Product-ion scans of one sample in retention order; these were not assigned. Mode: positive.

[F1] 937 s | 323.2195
(83.049) 602
(99.087) 620
(109.100) 569
(119.082) 911
(123.034) 490
(127.111) 521
(137.057) 844
(160.989) 281
(164.877) 294
(165.059) 389
(167.069) 638
(223.127) 314
(245.111) 309
(245.137) 405
(289.209) 390
(291.141) 536
(291.192) 10000
(323.223) 1180

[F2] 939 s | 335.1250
(91.052) 1705
(92.055) 643
(119.086) 670
(119.107) 52
(140.917) 373
(157.019) 473
(175.886) 93
(213.088) 57
(222.893) 95
(241.273) 542
(259.171) 671
(268.962) 443
(276.909) 132
(289.247) 897
(290.945) 383
(335.125) 10000

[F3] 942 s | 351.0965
(122.102) 6267
(151.109) 6847
(161.016) 1441
(177.074) 1821
(177.129) 2671
(193.065) 6864
(214.920) 10000
(222.976) 5467
(254.868) 6991
(272.194) 2942
(277.178) 3205
(287.003) 2277
(293.235) 2843
(293.253) 933
(316.265) 5387
(318.947) 3872
(319.133) 4580
(319.167) 7821

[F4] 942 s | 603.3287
(93.030) 395
(166.090) 385
(177.113) 261
(207.064) 251
(210.100) 274
(291.192) 2898
(291.229) 2393
(301.137) 451
(325.267) 514
(335.015) 271
(335.125) 10000
(336.128) 515
(367.193) 442
(399.151) 274
(526.967) 291
(557.129) 273
(588.356) 350
(591.982) 331

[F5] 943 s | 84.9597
(56.940) 1211
(56.964) 2659
(72.077) 248
(84.959) 10000

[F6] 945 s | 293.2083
(71.082) 10000
(82.943) 5478
(83.086) 5153
(84.958) 2075
(93.068) 2684
(99.038) 2069
(121.098) 3395
(139.074) 2163
(142.976) 9084
(146.060) 3898
(153.129) 6973
(167.052) 3027
(201.156) 2751
(216.986) 3244
(217.055) 9648
(229.189) 4064
(238.013) 6065
(277.347) 1522

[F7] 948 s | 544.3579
(89.062) 224
(266.175) 410
(266.207) 1658
(266.954) 68
(301.140) 4971
(301.263) 94
(301.348) 72
(302.140) 271
(302.163) 120
(405.220) 177
(414.160) 202
(419.952) 66
(512.358) 130
(513.107) 375
(527.319) 119
(530.149) 56
(542.253) 77
(544.359) 10000

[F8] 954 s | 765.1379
(59.049) 292
(73.025) 313
(83.047) 332
(133.086) 589
(171.004) 611
(184.068) 421
(193.049) 1157
(215.031) 5703
(372.228) 353
(385.091) 1186
(393.294) 673
(394.305) 656
(456.173) 626
(594.127) 289
(599.112) 631
(613.337) 285
(697.250) 288
(765.140) 10000

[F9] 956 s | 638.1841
(73.064) 780
(89.056) 729
(133.083) 391
(135.079) 416
(149.020) 403
(164.095) 749
(184.073) 403
(193.048) 1058
(210.112) 584
(215.038) 394
(242.280) 594
(263.126) 745
(301.142) 660
(407.211) 424
(577.138) 1155
(621.157) 10000
(622.163) 849
(629.964) 655

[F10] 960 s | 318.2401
(83.085) 169
(133.099) 236
(211.255) 75
(243.170) 311
(255.081) 53
(272.065) 61
(283.225) 302
(286.173) 380
(286.893) 127
(286.916) 133
(302.116) 206
(318.239) 10000

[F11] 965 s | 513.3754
(80.947) 2939
(85.065) 2637
(120.089) 2262
(133.087) 6851
(218.123) 5127
(227.082) 4009
(232.033) 4231
(256.972) 2998
(261.148) 2286
(289.181) 3381
(313.116) 4910
(393.135) 2217
(406.884) 2883
(417.224) 2820
(420.331) 2225
(434.996) 2091
(468.520) 2247
(513.375) 10000

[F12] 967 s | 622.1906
(87.042) 4983
(89.058) 10000
(108.088) 4614
(133.026) 4976
(133.083) 7197
(169.050) 4189
(193.048) 7173
(261.153) 5859
(272.127) 8979
(274.269) 3040
(313.160) 4312
(344.316) 4661
(424.279) 3650
(470.321) 5308
(492.203) 2571
(521.396) 2903
(574.357) 6802
(579.301) 5615

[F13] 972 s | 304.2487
(65.896) 442
(117.089) 1332
(170.894) 382
(175.012) 676
(199.170) 614
(257.308) 710
(269.211) 10000
(272.139) 1026
(272.177) 3133
(272.944) 486
(286.144) 357
(286.908) 326
(287.219) 5511
(294.881) 870
(295.162) 761

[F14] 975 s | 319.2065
(153.092) 7423
(207.097) 3213
(241.143) 4513
(252.204) 10000
(286.893) 9538
(286.992) 1816
(287.056) 1931
(287.165) 8051
(287.262) 1970
(301.033) 2136
(301.179) 2165
(301.221) 1325

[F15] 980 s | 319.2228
(81.068) 4914
(97.101) 8077
(137.097) 2791
(149.131) 2539
(164.869) 2561
(173.134) 8431
(210.048) 1655
(255.209) 3806
(256.998) 10000
(258.896) 4023
(263.040) 4347
(272.115) 3765
(272.988) 3715
(287.003) 9383
(287.115) 3150
(288.926) 6189
(301.207) 5028
(301.228) 2480

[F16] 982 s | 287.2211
(69.071) 1653
(111.118) 8745
(157.088) 2573
(183.003) 651
(189.198) 396
(199.170) 10000
(199.209) 361
(199.981) 144
(200.169) 214
(248.124) 1708
(255.885) 536
(270.247) 1202
(273.191) 765
(287.224) 6992

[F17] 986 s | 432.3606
(57.070) 759
(71.085) 392
(85.029) 479
(90.976) 554
(98.059) 292
(98.070) 311
(109.101) 337
(119.084) 773
(125.131) 294
(145.048) 415
(147.118) 361
(270.314) 10000
(300.090) 290
(312.325) 330
(313.205) 688
(369.270) 1040
(414.357) 4866
(415.359) 345

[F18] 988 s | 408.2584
(57.068) 385
(58.064) 102
(89.056) 558
(123.115) 781
(123.140) 102
(133.085) 270
(145.097) 105
(165.093) 363
(177.111) 268
(195.118) 1024
(296.137) 224
(297.262) 302
(340.170) 119
(362.222) 474
(375.160) 122
(381.039) 132
(390.252) 140
(408.257) 10000

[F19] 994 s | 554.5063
(71.082) 352
(86.091) 180
(97.098) 150
(113.133) 150
(133.083) 309
(143.031) 187
(155.155) 145
(180.174) 447
(214.161) 280
(240.138) 346
(241.005) 154
(270.314) 2267
(271.316) 206
(272.316) 181
(355.070) 156
(425.354) 304
(509.276) 1803
(554.506) 10000

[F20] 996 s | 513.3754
(55.052) 1368
(90.978) 2227
(104.107) 3484
(133.097) 1361
(177.114) 1757
(247.048) 1072
(268.172) 808
(270.313) 1642
(273.139) 1779
(311.294) 1479
(328.206) 433
(355.215) 1089
(382.390) 2281
(404.793) 1758
(465.353) 429
(481.121) 1378
(495.460) 1549
(513.376) 10000

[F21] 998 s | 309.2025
(71.081) 437
(80.049) 2854
(111.042) 1733
(137.129) 1133
(149.059) 888
(159.081) 2632
(179.081) 430
(201.049) 1411
(212.201) 415
(225.040) 2341
(231.007) 1288
(244.878) 496
(249.215) 1847
(257.081) 521
(261.138) 718
(263.200) 1818
(277.172) 2451
(309.202) 10000

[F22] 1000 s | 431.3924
(57.070) 508
(58.062) 304
(73.045) 251
(80.944) 302
(97.098) 435
(100.065) 291
(165.113) 277
(175.081) 337
(211.212) 208
(262.985) 298
(270.313) 204
(311.257) 367
(311.292) 3037
(312.296) 10000
(313.306) 676
(326.967) 337
(399.382) 500
(431.393) 4934

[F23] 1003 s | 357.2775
(60.081) 651
(85.065) 113
(115.019) 396
(148.117) 170
(167.104) 108
(182.915) 353
(221.153) 424
(324.990) 126
(325.122) 311
(325.146) 121
(325.170) 305
(325.216) 430
(339.286) 130
(339.328) 286
(340.784) 265
(341.182) 373
(341.299) 132
(357.278) 10000

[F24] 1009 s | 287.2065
(70.074) 1013
(71.084) 698
(86.102) 567
(93.069) 1203
(161.130) 1252
(185.130) 1087
(188.140) 400
(204.980) 576
(209.084) 878
(214.211) 378
(223.155) 10000
(226.985) 743
(236.928) 386
(241.163) 538
(241.232) 387
(255.106) 1113
(255.175) 715
(258.028) 441

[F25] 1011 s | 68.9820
(69.060) 10000
(69.105) 663

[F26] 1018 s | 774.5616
(67.016) 681
(133.082) 412
(215.101) 400
(228.112) 2512
(231.101) 986
(233.116) 540
(270.125) 552
(360.324) 10000
(361.328) 538
(392.260) 416
(436.267) 421
(436.390) 1512
(437.229) 7939
(437.394) 552
(438.233) 499
(634.828) 496
(677.486) 702
(774.553) 468

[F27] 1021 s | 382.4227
(211.089) 267
(315.189) 213
(366.822) 310
(382.422) 10000

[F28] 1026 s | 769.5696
(69.035) 342
(73.025) 199
(85.065) 213
(99.044) 257
(130.157) 467
(133.100) 3450
(149.096) 930
(153.094) 227
(171.103) 473
(189.111) 1121
(283.707) 187
(285.289) 10000
(286.299) 249
(337.198) 545
(357.241) 271
(360.319) 240
(431.293) 206
(485.285) 416

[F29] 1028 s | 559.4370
(68.058) 345
(74.096) 1583
(90.975) 311
(115.073) 484
(133.100) 870
(142.089) 103
(147.078) 87
(251.078) 197
(256.265) 1803
(257.266) 1426
(429.376) 145
(458.427) 158
(483.300) 83
(513.264) 375
(527.392) 131
(538.284) 134
(541.444) 107
(559.437) 10000

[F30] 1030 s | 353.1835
(57.070) 1131
(85.098) 635
(95.084) 779
(97.099) 459
(109.049) 495
(109.064) 578
(111.079) 519
(134.958) 972
(147.080) 1652
(152.971) 2073
(186.221) 960
(191.167) 359
(195.050) 442
(209.175) 1403
(211.082) 457
(241.123) 733
(272.984) 458
(289.131) 10000

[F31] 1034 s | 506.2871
(99.080) 289
(365.265) 1143
(456.986) 74
(506.286) 10000

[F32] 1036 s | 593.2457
(81.070) 262
(327.094) 279
(338.338) 558
(393.153) 99
(425.069) 105
(468.382) 111
(485.276) 116
(529.260) 155
(537.540) 437
(556.321) 189
(560.363) 130
(561.348) 2966
(568.319) 86
(577.275) 763
(577.630) 85
(579.475) 79
(583.810) 298
(593.245) 10000

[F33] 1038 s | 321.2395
(69.068) 1543
(97.062) 694
(135.114) 839
(137.117) 2025
(152.966) 1315
(169.090) 1343
(191.107) 891
(193.191) 2864
(209.170) 2598
(210.178) 958
(227.185) 1131
(236.206) 3088
(241.121) 1246
(258.999) 1163
(271.112) 2075
(289.004) 2129
(289.135) 5840
(321.238) 10000

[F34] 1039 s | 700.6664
(159.137) 258
(224.051) 201
(360.322) 786
(360.380) 248
(361.330) 127
(363.335) 2739
(373.163) 143
(379.298) 122
(455.776) 620
(520.334) 197
(521.341) 176
(654.413) 169
(664.473) 245
(668.565) 208
(669.179) 469
(669.335) 410
(682.474) 298
(700.666) 10000

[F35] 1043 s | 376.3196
(91.021) 339
(99.114) 893
(138.966) 139
(162.961) 381
(199.123) 89
(255.131) 89
(275.816) 105
(279.212) 1069
(280.216) 1608
(293.147) 572
(312.096) 266
(325.034) 507
(344.215) 471
(376.317) 10000

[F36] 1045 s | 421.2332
(57.071) 488
(83.075) 245
(89.056) 247
(99.060) 364
(122.101) 263
(127.109) 459
(143.086) 649
(145.120) 336
(157.035) 387
(159.077) 536
(171.139) 851
(172.138) 1658
(190.987) 254
(266.996) 488
(273.003) 297
(288.154) 292
(365.172) 1625
(421.234) 10000

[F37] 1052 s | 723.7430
(79.051) 460
(86.094) 282
(88.112) 461
(102.125) 309
(145.101) 580
(177.110) 258
(185.074) 317
(186.224) 261
(200.235) 261
(291.178) 432
(341.351) 9453
(342.355) 460
(365.330) 292
(383.260) 302
(383.399) 10000
(384.401) 441
(529.774) 258
(548.231) 263

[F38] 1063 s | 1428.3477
(157.102) 133
(223.118) 186
(437.484) 124
(524.409) 145
(690.401) 207
(691.601) 3882
(692.541) 163
(692.600) 576
(1058.898) 149
(1059.819) 740
(1059.898) 151
(1059.971) 10000
(1060.081) 234
(1060.571) 107
(1060.912) 106
(1060.975) 1533
(1061.062) 174
(1297.502) 390

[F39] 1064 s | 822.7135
(160.124) 258
(185.126) 722
(235.078) 264
(270.175) 356
(369.384) 467
(370.385) 353
(376.152) 247
(391.358) 425
(436.321) 234
(453.334) 7075
(454.291) 326
(454.337) 10000
(454.440) 507
(455.319) 563
(642.699) 295
(745.541) 232
(776.706) 320
(822.712) 5337

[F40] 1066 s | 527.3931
(60.080) 280
(71.084) 562
(89.058) 1392
(90.061) 511
(115.053) 284
(133.086) 1495
(134.089) 330
(177.112) 1015
(222.142) 638
(234.971) 291
(267.163) 10000
(281.152) 372
(282.146) 322
(284.177) 408
(327.198) 1320
(328.203) 765
(355.688) 266
(527.390) 1259

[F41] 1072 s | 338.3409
(80.049) 402
(128.108) 192
(199.000) 206
(226.216) 304
(240.224) 89
(283.271) 113
(287.956) 98
(292.885) 78
(303.105) 264
(306.113) 168
(306.203) 153
(306.863) 76
(307.088) 251
(307.150) 151
(321.701) 306
(322.714) 245
(329.151) 137
(338.340) 10000

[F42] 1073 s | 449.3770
(59.059) 982
(80.048) 3770
(90.975) 1753
(109.097) 1625
(182.945) 1354
(187.220) 1066
(196.955) 1315
(212.107) 1606
(226.183) 1498
(329.112) 1155
(337.179) 1022
(353.081) 1003
(369.380) 1213
(370.387) 10000
(375.275) 1027
(381.298) 1072
(412.772) 1118
(449.378) 5864

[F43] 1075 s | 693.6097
(335.123) 251
(335.304) 1858
(381.296) 1537
(382.304) 184
(392.975) 120
(424.666) 290
(447.200) 164
(641.862) 209
(647.438) 111
(650.591) 527
(660.188) 123
(661.349) 111
(670.473) 141
(677.715) 192
(683.356) 234
(685.497) 329
(690.358) 503
(693.609) 10000

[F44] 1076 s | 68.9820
(68.980) 10000
(69.014) 304

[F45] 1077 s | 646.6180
(69.071) 322
(333.141) 148
(335.126) 200
(335.300) 1085
(391.062) 178
(391.291) 157
(391.365) 3164
(397.474) 330
(532.806) 198
(559.465) 289
(583.072) 204
(615.063) 141
(630.904) 524
(643.747) 527
(643.857) 656
(643.969) 172
(644.011) 107
(646.620) 10000

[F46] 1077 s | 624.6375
(269.894) 485
(313.320) 9492
(314.319) 389
(350.192) 384
(369.382) 9961
(370.383) 266
(466.292) 371
(592.255) 309
(592.317) 597
(593.175) 243
(594.938) 205
(608.309) 315
(615.909) 250
(618.524) 312
(621.293) 796
(621.374) 240
(622.780) 702
(624.637) 10000

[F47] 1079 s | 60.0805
(59.930) 1334
(59.955) 59
(60.044) 1353
(60.080) 10000
(60.109) 133
(60.426) 193

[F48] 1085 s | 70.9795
(53.039) 635
(56.966) 1126
(68.961) 1129
(70.979) 10000

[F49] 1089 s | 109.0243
(59.006) 269
(68.979) 269
(76.926) 272
(77.003) 511
(79.014) 1594
(82.963) 98
(83.979) 769
(84.957) 124
(88.968) 159
(99.962) 181
(101.011) 553
(107.004) 123
(109.023) 10000

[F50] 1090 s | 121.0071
(56.943) 817
(84.956) 389
(88.953) 8193
(88.966) 3760
(89.014) 180
(90.991) 827
(91.034) 1624
(92.898) 192
(93.012) 2944
(103.035) 184
(121.005) 10000

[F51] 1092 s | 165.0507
(56.942) 4712
(68.981) 1650
(73.001) 330
(84.959) 1101
(86.952) 4912
(87.020) 326
(88.968) 10000
(100.932) 6987
(101.009) 886
(102.943) 645
(103.015) 2649
(113.943) 649
(115.023) 328
(116.988) 458
(117.029) 1281
(121.940) 594
(132.903) 1171
(133.023) 511

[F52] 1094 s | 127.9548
(51.940) 10000
(54.040) 5239
(55.932) 2383
(55.947) 6606
(56.939) 2080
(63.989) 2529
(67.935) 3911
(70.979) 4119
(76.003) 3105
(79.012) 2871
(79.986) 2700
(82.013) 2351
(84.959) 4128
(85.011) 3716
(93.055) 1698
(95.008) 3657
(96.934) 2448
(99.937) 5640

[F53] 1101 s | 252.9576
(84.959) 2737
(85.007) 83
(88.975) 1583
(156.980) 897
(175.009) 876
(188.913) 649
(216.940) 337
(220.860) 2993
(220.937) 3049
(220.958) 2493
(221.039) 583
(232.955) 1957
(234.907) 977
(234.969) 2385
(235.008) 153
(235.145) 666
(236.190) 447
(252.958) 10000

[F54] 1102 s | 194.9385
(84.960) 2808
(88.995) 2140
(116.985) 1577
(121.007) 623
(130.966) 6841
(134.915) 217
(148.962) 1296
(149.011) 837
(162.991) 6626
(164.982) 905
(165.029) 996
(165.938) 1174
(166.934) 1207
(167.069) 1390
(176.138) 486
(176.961) 711
(177.033) 2532
(194.936) 10000

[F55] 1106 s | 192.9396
(56.051) 1128
(58.063) 1339
(68.978) 1404
(81.950) 1565
(82.954) 1710
(84.960) 10000
(100.996) 1200
(102.996) 766
(103.057) 1532
(118.940) 845
(121.009) 1101
(128.956) 1520
(129.005) 952
(131.009) 8081
(132.983) 906
(161.018) 3049
(172.936) 763
(183.149) 991

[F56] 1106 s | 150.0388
(72.937) 544
(84.960) 1193
(85.963) 662
(87.960) 1089
(99.960) 394
(102.019) 389
(102.946) 2661
(104.963) 1155
(116.985) 1023
(117.971) 10000
(117.988) 6279
(119.950) 794
(119.986) 5547
(122.010) 499
(132.028) 1709
(133.022) 352
(133.946) 651
(150.038) 3584

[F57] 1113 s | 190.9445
(84.958) 10000
(110.967) 3367
(114.964) 3665
(118.962) 2593
(128.943) 7144
(130.009) 3208
(133.007) 5166
(134.948) 3992
(135.965) 3477
(144.933) 3545
(147.012) 3044
(148.109) 5698
(154.905) 5195
(154.953) 2847
(163.016) 2634
(172.931) 4578
(172.965) 2913
(190.941) 3328

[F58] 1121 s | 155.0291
(62.981) 326
(64.997) 493
(75.003) 553
(76.998) 1493
(90.903) 1595
(90.976) 428
(90.994) 335
(92.992) 1251
(95.008) 10000
(102.996) 444
(106.949) 767
(119.009) 342
(122.927) 558
(123.004) 1783
(124.962) 379
(126.127) 314
(134.099) 322
(137.007) 316

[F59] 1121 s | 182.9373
(103.017) 2322
(119.009) 516
(133.023) 533
(136.930) 3076
(138.089) 892
(143.939) 803
(147.040) 917
(150.947) 2598
(150.987) 1926
(151.005) 2391
(151.037) 5933
(154.908) 547
(157.949) 1197
(165.008) 1835
(165.050) 9526
(166.964) 1520
(168.911) 1858
(182.939) 10000

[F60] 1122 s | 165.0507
(56.942) 3479
(68.982) 1362
(73.004) 483
(84.958) 747
(86.952) 3772
(88.968) 10000
(100.932) 7998
(102.947) 923
(102.971) 536
(103.016) 939
(104.993) 837
(116.992) 867
(117.030) 1163
(132.899) 867
(132.987) 965
(133.025) 1095
(146.961) 657
(147.038) 727

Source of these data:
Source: Mus musculus
Instrument: 6545 Q-TOF LC/MS
Run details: extract: chloroform-methanol-water (1:3:1); treatment: LPS ARDS plus IL10 engineered EVs; latitude and longitude as deposited: 40.00 N, 83.02 W; material: bronchoalveolar lavage fluid; health: ARDS model
Study: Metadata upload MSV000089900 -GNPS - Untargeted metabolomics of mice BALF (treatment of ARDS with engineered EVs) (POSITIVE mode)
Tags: BALF, Mouse, ARDS, Extracellular vesicles
